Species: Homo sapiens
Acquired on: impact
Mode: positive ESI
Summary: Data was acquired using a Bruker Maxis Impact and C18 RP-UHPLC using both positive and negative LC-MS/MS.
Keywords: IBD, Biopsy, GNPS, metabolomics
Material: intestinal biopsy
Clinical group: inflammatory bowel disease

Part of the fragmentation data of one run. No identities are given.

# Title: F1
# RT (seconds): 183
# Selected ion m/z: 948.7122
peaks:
ion 88.0396: 9
ion 133.0580: 14
ion 143.1168: 6
ion 169.0984: 8
ion 187.0717: 6
ion 215.1013: 6
ion 227.0645: 28
ion 240.1329: 5
ion 245.0788: 18
ion 246.0797: 6
ion 258.1078: 9
ion 286.0989: 5
ion 288.1197: 19
ion 298.1013: 7
ion 301.1508: 17
ion 302.1566: 8
ion 316.1126: 100
ion 317.1147: 17
ion 369.1393: 7
ion 373.1357: 6
ion 387.1509: 80
ion 388.1570: 19
ion 405.1609: 6
ion 486.2180: 17
ion 502.1759: 8
ion 622.0251: 7
ion 814.3715: 11
ion 948.7083: 15

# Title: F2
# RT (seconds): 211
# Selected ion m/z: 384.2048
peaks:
ion 89.0601: 33
ion 384.2030: 100

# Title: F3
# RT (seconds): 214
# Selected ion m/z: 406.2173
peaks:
ion 133.0848: 7
ion 177.1125: 6
ion 207.0530: 6
ion 233.0682: 8
ion 403.7116: 6
ion 406.2167: 100

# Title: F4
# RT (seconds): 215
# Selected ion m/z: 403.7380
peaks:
ion 207.0554: 80
ion 218.0990: 70
ion 251.0789: 77
ion 262.1273: 78
ion 277.0970: 100
ion 381.1924: 77

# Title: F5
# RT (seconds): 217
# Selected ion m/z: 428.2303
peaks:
ion 177.1110: 3
ion 240.1152: 4
ion 251.0822: 3
ion 262.1257: 3
ion 321.1227: 3
ion 391.1885: 3
ion 403.2100: 5
ion 403.7097: 3
ion 425.2208: 18
ion 425.7242: 13
ion 426.2188: 4
ion 428.2298: 100

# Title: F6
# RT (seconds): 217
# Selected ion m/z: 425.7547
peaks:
ion 89.0642: 36
ion 133.0839: 66
ion 174.0752: 36
ion 196.0868: 73
ion 218.0974: 51
ion 233.0711: 78
ion 240.1156: 41
ion 251.0879: 41
ion 277.0868: 74
ion 328.6612: 33
ion 403.2061: 100

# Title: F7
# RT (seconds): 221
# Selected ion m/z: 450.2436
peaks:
ion 89.0605: 3
ion 133.0853: 3
ion 177.1126: 3
ion 189.0421: 2
ion 196.0850: 2
ion 207.0522: 2
ion 218.0968: 2
ion 233.0673: 2
ion 251.0871: 2
ion 262.1233: 2
ion 277.0964: 4
ion 425.2258: 3
ion 447.2353: 19
ion 447.7360: 13
ion 448.2418: 2
ion 448.7371: 2
ion 450.2432: 100

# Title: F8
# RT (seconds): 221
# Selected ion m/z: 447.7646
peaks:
ion 89.0588: 62
ion 133.0804: 99
ion 166.0905: 58
ion 207.0533: 70
ion 240.1139: 55
ion 251.0770: 53
ion 262.1208: 41
ion 277.0941: 82
ion 425.2228: 100
ion 425.7340: 47

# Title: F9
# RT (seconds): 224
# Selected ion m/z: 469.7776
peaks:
ion 177.1121: 90
ion 262.1250: 80
ion 447.2343: 100

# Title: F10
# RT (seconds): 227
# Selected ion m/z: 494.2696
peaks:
ion 89.0596: 4
ion 133.0833: 3
ion 233.0719: 4
ion 491.2591: 11
ion 491.7611: 11
ion 494.2695: 100

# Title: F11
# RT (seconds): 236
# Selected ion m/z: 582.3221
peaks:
ion 89.0600: 3
ion 133.0842: 3
ion 144.0754: 2
ion 166.0898: 1
ion 177.1122: 3
ion 188.1030: 1
ion 221.1357: 1
ion 558.0082: 1
ion 567.2999: 1
ion 579.3144: 6
ion 579.8132: 5
ion 580.3140: 2
ion 582.3214: 100

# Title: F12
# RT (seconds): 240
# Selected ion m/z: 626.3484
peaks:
ion 89.0608: 2
ion 133.0861: 4
ion 144.0766: 2
ion 166.0921: 2
ion 478.9938: 3
ion 540.0010: 3
ion 541.0079: 11
ion 542.0097: 2
ion 559.0179: 3
ion 622.0262: 5
ion 623.0307: 91
ion 623.3398: 5
ion 623.8428: 4
ion 624.0330: 27
ion 624.3451: 3
ion 626.3477: 100

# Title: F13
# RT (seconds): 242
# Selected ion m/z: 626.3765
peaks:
ion 80.0547: 2
ion 89.0600: 4
ion 102.0690: 3
ion 133.0851: 10
ion 177.1115: 2
ion 393.9663: 2
ion 415.9720: 2
ion 478.9924: 4
ion 540.0059: 3
ion 541.0076: 11
ion 542.0089: 3
ion 559.0169: 4
ion 622.0294: 4
ion 623.0311: 100
ion 624.0331: 25

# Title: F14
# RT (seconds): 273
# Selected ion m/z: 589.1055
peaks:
ion 58.0441: 7
ion 73.0298: 11
ion 80.0547: 15
ion 87.0444: 10
ion 89.0602: 57
ion 90.0629: 4
ion 102.0675: 31
ion 111.0734: 7
ion 115.0735: 4
ion 117.0918: 4
ion 124.0810: 36
ion 131.0691: 8
ion 133.0851: 100
ion 134.0888: 5
ion 144.0776: 10
ion 146.0932: 17
ion 155.0977: 13
ion 166.0894: 8
ion 174.0725: 5
ion 175.0940: 4
ion 177.1114: 34
ion 188.1035: 3
ion 196.0829: 4
ion 210.1130: 3
ion 221.1376: 7
ion 393.2133: 3
ion 558.0199: 3
ion 587.5736: 3

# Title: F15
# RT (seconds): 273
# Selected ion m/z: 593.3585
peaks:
ion 58.0428: 8
ion 73.0303: 12
ion 80.0552: 14
ion 89.0602: 60
ion 102.0678: 36
ion 124.0805: 39
ion 133.0852: 100
ion 134.0880: 6
ion 137.0681: 5
ion 144.0765: 24
ion 146.0938: 28
ion 152.0637: 6
ion 155.1020: 6
ion 166.0884: 17
ion 168.1060: 8
ion 174.0675: 5
ion 175.0938: 7
ion 177.1116: 49
ion 178.1115: 5
ion 188.1044: 8
ion 190.1205: 8
ion 221.1379: 6
ion 393.2116: 5
ion 481.2560: 5
ion 525.2852: 9

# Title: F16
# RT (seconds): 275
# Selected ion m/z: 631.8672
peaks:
ion 58.0441: 6
ion 73.0298: 10
ion 80.0550: 10
ion 87.0441: 9
ion 89.0603: 65
ion 102.0678: 35
ion 111.0731: 6
ion 113.0596: 4
ion 124.0806: 39
ion 131.0672: 6
ion 133.0850: 100
ion 134.0884: 6
ion 137.0638: 5
ion 144.0771: 21
ion 146.0930: 24
ion 155.0984: 14
ion 159.1024: 4
ion 166.0889: 13
ion 168.1069: 7
ion 175.0883: 4
ion 177.1109: 49
ion 188.1029: 13
ion 199.1248: 6
ion 210.1165: 6
ion 221.1384: 11
ion 232.1264: 5
ion 254.1424: 4
ion 481.2615: 4

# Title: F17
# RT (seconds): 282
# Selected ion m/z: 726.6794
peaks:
ion 73.0290: 7
ion 80.0557: 8
ion 87.0448: 13
ion 89.0602: 47
ion 102.0676: 29
ion 113.0602: 4
ion 117.0924: 5
ion 124.0801: 39
ion 131.0673: 5
ion 133.0856: 100
ion 134.0876: 5
ion 144.0773: 23
ion 146.0940: 23
ion 155.0993: 10
ion 157.0862: 3
ion 166.0905: 16
ion 168.1062: 9
ion 175.0896: 3
ion 177.1116: 39
ion 178.1147: 4
ion 188.1031: 14
ion 190.1157: 3
ion 210.1172: 8
ion 221.1375: 11
ion 232.1298: 5
ion 265.1640: 3
ion 437.2451: 3
ion 481.2621: 3

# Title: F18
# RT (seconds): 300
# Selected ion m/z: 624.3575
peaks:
ion 393.9706: 2
ion 455.9877: 2
ion 475.9936: 2
ion 477.9886: 4
ion 540.0049: 11
ion 558.0144: 4
ion 622.0276: 100

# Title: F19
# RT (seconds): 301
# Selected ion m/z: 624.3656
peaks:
ion 393.9696: 2
ion 475.9922: 2
ion 477.9889: 4
ion 540.0046: 11
ion 558.0147: 4
ion 622.0278: 100

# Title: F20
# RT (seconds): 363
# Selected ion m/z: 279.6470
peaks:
ion 86.0975: 14
ion 104.1071: 34
ion 112.9903: 35
ion 118.9215: 8
ion 125.0008: 23
ion 128.9845: 5
ion 130.0259: 5
ion 131.0000: 18
ion 136.9314: 25
ion 139.0338: 11
ion 149.0111: 11
ion 154.9404: 18
ion 162.9453: 19
ion 166.0609: 7
ion 172.9527: 15
ion 180.9563: 34
ion 181.0198: 5
ion 184.0729: 100
ion 185.0779: 10
ion 190.9617: 9
ion 192.9578: 7
ion 198.9674: 33
ion 210.9671: 9
ion 214.9624: 5
ion 216.9768: 15
ion 228.9778: 14
ion 240.0993: 5
ion 258.0408: 6

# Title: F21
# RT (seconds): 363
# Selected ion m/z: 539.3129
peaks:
ion 104.1072: 43
ion 124.9988: 6
ion 146.9819: 17
ion 184.0724: 39
ion 337.2019: 4
ion 337.2703: 14
ion 449.2050: 9
ion 473.1892: 4
ion 483.2474: 100
ion 484.2503: 16
ion 502.3276: 4

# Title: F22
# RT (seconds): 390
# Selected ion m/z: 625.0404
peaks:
ion 393.9697: 2
ion 455.9867: 2
ion 475.9920: 2
ion 477.9874: 4
ion 540.0044: 11
ion 558.0152: 4
ion 622.0276: 100
ion 623.0311: 18

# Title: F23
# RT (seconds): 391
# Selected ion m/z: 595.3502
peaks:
ion 89.0603: 11
ion 121.0650: 7
ion 133.0850: 14
ion 144.0776: 6
ion 166.0842: 4
ion 177.1118: 8
ion 188.1020: 4
ion 247.2080: 10
ion 277.0956: 5
ion 291.2310: 5
ion 407.2026: 10
ion 451.2230: 4
ion 495.2590: 7
ion 505.2285: 4
ion 551.6611: 5
ion 592.8557: 6
ion 593.3386: 20
ion 593.6738: 12
ion 595.3488: 100

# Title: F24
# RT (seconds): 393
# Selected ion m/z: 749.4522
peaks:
ion 89.0593: 4
ion 124.0763: 2
ion 133.0844: 11
ion 155.0997: 2
ion 165.0931: 3
ion 166.0913: 2
ion 177.1105: 5
ion 188.1047: 5
ion 232.1272: 2
ion 247.2077: 4
ion 291.2295: 5
ion 407.2076: 3
ion 451.2315: 2
ion 452.2279: 2
ion 683.4103: 5
ion 683.9147: 3
ion 684.4145: 2
ion 691.3924: 2
ion 746.4346: 4
ion 746.9308: 3
ion 749.4467: 100

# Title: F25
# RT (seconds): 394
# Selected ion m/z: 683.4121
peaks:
ion 80.0555: 1
ion 87.0463: 1
ion 89.0593: 3
ion 102.0678: 1
ion 121.0680: 2
ion 124.0791: 1
ion 133.0848: 7
ion 144.0727: 2
ion 147.0786: 1
ion 166.0910: 1
ion 177.1113: 3
ion 188.1026: 1
ion 210.1149: 1
ion 221.1381: 2
ion 243.1167: 1
ion 247.2047: 7
ion 291.2285: 3
ion 292.2393: 1
ion 363.1792: 1
ion 407.2076: 2
ion 408.2124: 1
ion 451.2289: 3
ion 617.3599: 1
ion 617.8767: 1
ion 680.3965: 6
ion 680.8961: 4
ion 681.4109: 3
ion 683.4069: 100

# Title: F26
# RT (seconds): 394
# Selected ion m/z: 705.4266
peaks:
ion 89.0607: 5
ion 121.0644: 5
ion 133.0858: 10
ion 144.0763: 4
ion 177.1084: 5
ion 221.1368: 3
ion 247.2039: 5
ion 291.2260: 4
ion 495.2554: 3
ion 639.8762: 3
ion 644.0103: 8
ion 702.4120: 6
ion 702.9241: 5
ion 703.4161: 3
ion 705.4205: 100

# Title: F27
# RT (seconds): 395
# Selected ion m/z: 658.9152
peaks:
ion 89.0608: 40
ion 121.0617: 44
ion 133.0859: 100
ion 144.0776: 44
ion 147.0791: 52
ion 165.0944: 30
ion 177.1104: 80
ion 188.1011: 40
ion 247.2026: 59
ion 291.2279: 41
ion 451.2273: 67

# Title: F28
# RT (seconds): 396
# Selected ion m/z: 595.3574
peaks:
ion 133.0851: 5
ion 592.3416: 14
ion 595.3551: 100

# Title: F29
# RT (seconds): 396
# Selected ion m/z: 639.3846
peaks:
ion 89.0568: 7
ion 102.0687: 7
ion 133.0871: 13
ion 166.0896: 5
ion 177.1133: 9
ion 636.3672: 11
ion 636.8783: 5
ion 639.3802: 100

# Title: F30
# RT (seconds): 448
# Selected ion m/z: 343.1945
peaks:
ion 56.9658: 3
ion 71.9517: 3
ion 105.0021: 3
ion 110.9758: 3
ion 171.0326: 3
ion 183.0349: 2
ion 189.0387: 2
ion 202.0509: 2
ion 211.0646: 2
ion 223.0631: 4
ion 229.0752: 4
ion 281.1071: 3
ion 343.1941: 100

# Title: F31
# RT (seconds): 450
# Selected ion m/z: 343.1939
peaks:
ion 223.0593: 5
ion 229.0735: 4
ion 263.0959: 4
ion 319.1956: 5
ion 337.2024: 12
ion 343.1945: 100

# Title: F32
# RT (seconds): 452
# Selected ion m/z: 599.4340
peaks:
ion 319.1929: 37
ion 320.1935: 5
ion 337.2051: 100
ion 338.2083: 14
ion 355.2090: 12

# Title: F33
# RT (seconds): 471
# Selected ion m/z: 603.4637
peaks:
ion 321.2092: 30
ion 322.2130: 6
ion 339.2201: 100
ion 340.2249: 17
ion 341.2276: 4
ion 357.2311: 24
ion 358.2328: 6

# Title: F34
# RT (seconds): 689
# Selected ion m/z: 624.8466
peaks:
ion 158.9643: 4
ion 216.9213: 4
ion 226.9501: 3
ion 393.9652: 2
ion 413.9752: 2
ion 455.9916: 2
ion 475.9948: 2
ion 477.9871: 4
ion 540.0057: 10
ion 558.0137: 3
ion 622.0276: 100
ion 623.0319: 15

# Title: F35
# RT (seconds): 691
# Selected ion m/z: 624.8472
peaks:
ion 158.9627: 4
ion 216.9210: 5
ion 226.9491: 5
ion 393.9690: 4
ion 455.9861: 3
ion 475.9902: 2
ion 477.9913: 4
ion 540.0057: 11
ion 558.0161: 3
ion 622.0283: 100
ion 623.0330: 18
